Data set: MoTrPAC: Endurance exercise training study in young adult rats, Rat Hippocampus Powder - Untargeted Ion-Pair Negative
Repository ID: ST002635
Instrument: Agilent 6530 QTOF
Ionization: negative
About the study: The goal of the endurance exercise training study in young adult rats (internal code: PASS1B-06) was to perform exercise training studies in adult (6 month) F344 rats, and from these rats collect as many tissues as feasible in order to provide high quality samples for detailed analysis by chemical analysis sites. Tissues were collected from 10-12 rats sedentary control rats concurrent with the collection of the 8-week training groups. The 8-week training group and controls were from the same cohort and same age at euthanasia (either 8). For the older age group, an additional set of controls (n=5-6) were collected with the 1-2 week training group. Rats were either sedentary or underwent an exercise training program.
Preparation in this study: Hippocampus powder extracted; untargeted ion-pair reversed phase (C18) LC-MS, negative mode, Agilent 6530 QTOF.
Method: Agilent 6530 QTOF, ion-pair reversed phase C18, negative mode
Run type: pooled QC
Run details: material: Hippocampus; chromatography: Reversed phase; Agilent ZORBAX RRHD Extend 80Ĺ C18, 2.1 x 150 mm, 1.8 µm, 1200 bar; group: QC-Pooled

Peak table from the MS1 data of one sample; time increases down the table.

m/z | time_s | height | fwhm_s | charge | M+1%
520.312 | 937 | 1.2e3 | 12 | - | -
650.363 | 937 | 9.4e2 | 9 | - | -
788.521 | 938 | 3.6e3 | 5 | 1 | 65
873.502 | 938 | 2.0e3 | 7 | 1 | 52
736.406 | 938 | 1.0e3 | 10 | - | -
812.589 | 938 | 9.8e2 | 11 | - | -
1050.843 | 938 | 9.5e2 | 9 | - | -
723.371 | 938 | 9.4e2 | 7 | - | -
925.604 | 939 | 3.4e3 | 5 | - | -
601.418 | 939 | 3.3e3 | 6 | 1 | 53
1032.565 | 939 | 2.0e3 | 5 | 1 | 86
572.332 | 939 | 1.7e3 | 17 | - | -
1117.543 | 939 | 1.7e3 | 7 | - | -
541.327 | 939 | 1.5e3 | 11 | - | -
939.525 | 939 | 1.2e3 | 20 | - | -
650.368 | 939 | 1.1e3 | 12 | - | -
699.388 | 939 | 9.3e2 | 14 | - | -
571.337 | 940 | 2.7e3 | 10 | - | -
629.280 | 940 | 2.1e3 | 7 | - | -
947.584 | 940 | 2.0e3 | 6 | 1 | 60
626.307 | 940 | 1.9e3 | 8 | 1 | 30
690.432 | 940 | 1.4e3 | 4 | - | -
983.644 | 940 | 1.2e3 | 7 | 1 | 54
711.286 | 940 | 1.0e3 | 13 | - | -
772.442 | 940 | 9.6e2 | 21 | - | -
281.246 | 940 | 9.6e2 | 9 | - | -
1142.120 | 941 | 3.6e3 | 9 | 1 | 42
446.214 | 941 | 3.0e3 | 4 | - | -
443.239 | 941 | 1.9e3 | 8 | - | -
581.455 | 941 | 1.9e3 | 6 | - | -
528.218 | 941 | 1.2e3 | 5 | - | -
559.471 | 941 | 1.2e3 | 4 | - | -
241.217 | 941 | 1.2e3 | 5 | - | -
687.457 | 941 | 1.2e3 | 5 | - | -
963.519 | 941 | 1.2e3 | 40 | - | -
739.418 | 941 | 9.0e2 | 12 | - | -
433.277 | 942 | 2.9e3 | 7 | - | -
634.338 | 942 | 2.4e3 | 10 | - | -
564.367 | 942 | 2.0e3 | 8 | - | -
537.321 | 942 | 1.6e3 | 8 | - | -
714.259 | 942 | 1.4e3 | 10 | - | -
449.188 | 942 | 1.1e3 | 7 | - | -
822.276 | 942 | 1.0e3 | 5 | - | -
609.526 | 942 | 9.4e2 | 7 | - | -
708.308 | 942 | 9.0e2 | 8 | - | -
563.355 | 943 | 1.1e3 | 9 | - | -
947.522 | 943 | 1.0e3 | 28 | - | -
567.342 | 944 | 3.7e3 | 9 | - | -
621.333 | 944 | 1.5e3 | 8 | - | -
923.524 | 945 | 1.6e3 | 19 | - | -
330.252 | 945 | 9.9e2 | 13 | - | -
480.309 | 946 | 3.0e3 | 9 | - | -
805.442 | 946 | 1.7e3 | 6 | - | -
465.307 | 946 | 1.1e3 | 9 | - | -
896.492 | 946 | 1.0e3 | 56 | - | -
930.507 | 946 | 1.0e3 | 53 | - | -
543.342 | 947 | 3.4e3 | 10 | - | -
389.307 | 947 | 3.0e3 | 11 | 1 | 33
544.341 | 947 | 2.1e3 | 4 | - | -
627.434 | 947 | 1.6e3 | 7 | - | -
409.271 | 947 | 1.5e3 | 5 | - | -
905.517 | 947 | 1.2e3 | 15 | 2 | 59
949.533 | 947 | 1.1e3 | 19 | - | -
652.383 | 947 | 1.1e3 | 6 | - | -
565.367 | 947 | 9.5e2 | 10 | - | -
840.286 | 948 | 3.1e3 | 8 | - | -
540.366 | 948 | 2.4e3 | 9 | 1 | 37
952.402 | 948 | 2.2e3 | 7 | - | -
798.272 | 948 | 1.2e3 | 7 | - | -
925.262 | 949 | 2.5e3 | 9 | - | -
868.065 | 949 | 1.4e3 | 25 | - | -
790.587 | 949 | 1.3e3 | 24 | - | -
664.378 | 949 | 1.1e3 | 5 | - | -
729.593 | 949 | 9.6e2 | 27 | - | -
546.283 | 949 | 9.4e2 | 11 | - | -
387.025 | 950 | 1.1e3 | 39 | - | -
329.249 | 951 | 3.4e3 | 12 | - | -
414.226 | 951 | 1.8e3 | 8 | - | -
390.304 | 951 | 1.4e3 | 7 | - | -
597.358 | 951 | 1.0e3 | 9 | - | -
572.324 | 951 | 9.1e2 | 5 | - | -
596.356 | 952 | 1.6e3 | 13 | - | -
610.372 | 952 | 1.4e3 | 13 | - | -
411.253 | 952 | 1.3e3 | 4 | - | -
1032.366 | 952 | 1.2e3 | 11 | 1 | 61
491.322 | 952 | 1.1e3 | 37 | - | -
908.532 | 952 | 1.1e3 | 21 | - | -
602.348 | 952 | 9.9e2 | 6 | - | -
556.339 | 952 | 9.5e2 | 20 | - | -
750.071 | 952 | 9.3e2 | 58 | - | -
569.358 | 953 | 3.7e3 | 7 | - | -
821.036 | 953 | 1.0e3 | 28 | - | -
702.403 | 953 | 9.5e2 | 12 | - | -
715.416 | 954 | 3.6e3 | 8 | 1 | 38
566.382 | 954 | 1.7e3 | 13 | - | -
567.385 | 954 | 1.1e3 | 10 | - | -
878.504 | 954 | 9.2e2 | 26 | - | -
712.439 | 955 | 1.4e3 | 10 | - | -
305.249 | 956 | 2.2e3 | 6 | - | -
829.266 | 956 | 1.0e3 | 11 | - | -
570.348 | 956 | 9.9e2 | 10 | - | -
562.357 | 957 | 2.3e3 | 8 | - | -
692.415 | 957 | 9.5e2 | 10 | - | -
916.523 | 957 | 9.3e2 | 9 | - | -
562.313 | 958 | 4.1e3 | 6 | 1 | 33
990.176 | 958 | 3.6e3 | 6 | 1 | 27
905.197 | 958 | 3.1e3 | 7 | 1 | 40
1075.153 | 958 | 2.9e3 | 6 | 1 | 35
465.322 | 958 | 2.7e3 | 5 | 1 | 29
552.352 | 958 | 2.6e3 | 7 | 1 | 42
701.401 | 958 | 2.2e3 | 11 | - | -
574.333 | 958 | 1.8e3 | 13 | - | -
647.292 | 958 | 1.7e3 | 6 | - | -
898.509 | 958 | 1.5e3 | 42 | 1 | 52
644.316 | 958 | 1.2e3 | 5 | - | -
905.509 | 958 | 1.1e3 | 29 | - | -
806.616 | 959 | 1.2e3 | 15 | - | -
499.363 | 959 | 1.1e3 | 6 | - | -
1003.673 | 960 | 2.7e3 | 6 | 1 | 49
1088.652 | 960 | 1.7e3 | 5 | 1 | 67
1173.628 | 960 | 1.3e3 | 6 | - | -
834.530 | 960 | 1.1e3 | 9 | - | -
789.447 | 960 | 1.1e3 | 7 | - | -
1193.693 | 961 | 3.9e3 | 7 | 1 | 49
746.383 | 961 | 1.3e3 | 10 | 1 | 41
661.541 | 961 | 1.2e3 | 5 | - | -
790.448 | 961 | 9.7e2 | 7 | - | -
900.517 | 961 | 9.1e2 | 28 | - | -
611.526 | 962 | 3.4e3 | 5 | 1 | 43
752.332 | 962 | 1.8e3 | 12 | 1 | 45
586.219 | 962 | 1.4e3 | 10 | - | -
568.315 | 962 | 1.0e3 | 10 | - | -
1105.741 | 962 | 9.9e2 | 7 | 1 | 81
863.576 | 963 | 2.8e3 | 7 | 1 | 60
507.191 | 963 | 2.4e3 | 9 | - | -
506.326 | 963 | 2.2e3 | 10 | 1 | 49
749.358 | 963 | 2.1e3 | 10 | 1 | 31
923.863 | 963 | 1.8e3 | 7 | - | -
837.310 | 963 | 1.8e3 | 8 | - | -
283.264 | 963 | 1.6e3 | 14 | - | -
948.554 | 963 | 1.4e3 | 7 | 1 | 77
561.366 | 963 | 9.6e2 | 10 | - | -
618.433 | 964 | 4.0e3 | 7 | 1 | 37
860.600 | 964 | 3.5e3 | 6 | 1 | 52
504.218 | 964 | 3.3e3 | 7 | 1 | 33
811.677 | 964 | 2.4e3 | 5 | 1 | 69
700.434 | 964 | 1.7e3 | 7 | - | -
586.531 | 964 | 1.5e3 | 7 | - | -
583.473 | 964 | 1.5e3 | 7 | - | -
697.463 | 964 | 1.5e3 | 6 | 1 | 37
439.140 | 964 | 1.2e3 | 5 | - | -
583.247 | 964 | 1.0e3 | 6 | - | -
425.188 | 965 | 3.1e3 | 9 | - | -
437.145 | 965 | 1.7e3 | 7 | - | -
589.195 | 965 | 1.4e3 | 9 | - | -
508.339 | 965 | 1.3e3 | 12 | - | -
593.467 | 965 | 1.1e3 | 5 | - | -
703.412 | 965 | 9.3e2 | 8 | - | -
501.242 | 966 | 2.2e3 | 10 | - | -
1051.516 | 966 | 1.2e3 | 14 | - | -
1036.255 | 966 | 1.0e3 | 16 | - | -
866.301 | 967 | 1.6e3 | 10 | - | -
924.868 | 967 | 1.0e3 | 9 | - | -
929.513 | 967 | 9.7e2 | 38 | - | -
696.348 | 968 | 1.5e3 | 13 | - | -
908.535 | 968 | 1.4e3 | 22 | 1 | 39
528.474 | 968 | 9.5e2 | 6 | - | -
609.485 | 969 | 1.4e3 | 5 | - | -
951.276 | 969 | 1.1e3 | 9 | - | -
905.553 | 969 | 9.1e2 | 18 | - | -
413.268 | 970 | 2.5e3 | 6 | - | -
669.455 | 970 | 1.4e3 | 6 | - | -
644.448 | 970 | 1.2e3 | 6 | - | -
854.627 | 970 | 1.2e3 | 5 | - | -
932.533 | 970 | 1.2e3 | 29 | - | -
463.159 | 971 | 1.7e3 | 7 | - | -
889.584 | 971 | 1.6e3 | 7 | 1 | 58
641.473 | 971 | 1.5e3 | 7 | 1 | 55
615.209 | 971 | 1.5e3 | 6 | - | -
612.235 | 971 | 1.4e3 | 8 | - | -
717.504 | 971 | 1.2e3 | 6 | - | -
570.330 | 971 | 1.1e3 | 14 | - | -
484.277 | 971 | 1.0e3 | 47 | - | -
863.708 | 971 | 1.0e3 | 5 | - | -
498.245 | 971 | 9.4e2 | 8 | - | -
670.464 | 972 | 4.3e3 | 7 | 1 | 44
416.242 | 972 | 3.5e3 | 8 | 1 | 31
530.232 | 972 | 3.4e3 | 9 | 1 | 32
533.209 | 972 | 2.7e3 | 8 | 1 | 34
527.258 | 972 | 2.3e3 | 9 | - | -
732.454 | 972 | 1.6e3 | 12 | 1 | 50
536.181 | 972 | 1.6e3 | 6 | - | -
889.722 | 972 | 1.5e3 | 7 | 1 | 81
465.155 | 972 | 1.1e3 | 7 | - | -
495.268 | 972 | 9.7e2 | 4 | - | -
939.740 | 972 | 9.2e2 | 4 | - | -
611.543 | 973 | 1.8e3 | 9 | - | -
949.880 | 973 | 1.5e3 | 10 | 1 | 79
609.262 | 973 | 1.3e3 | 6 | - | -
612.546 | 974 | 1.3e3 | 7 | - | -
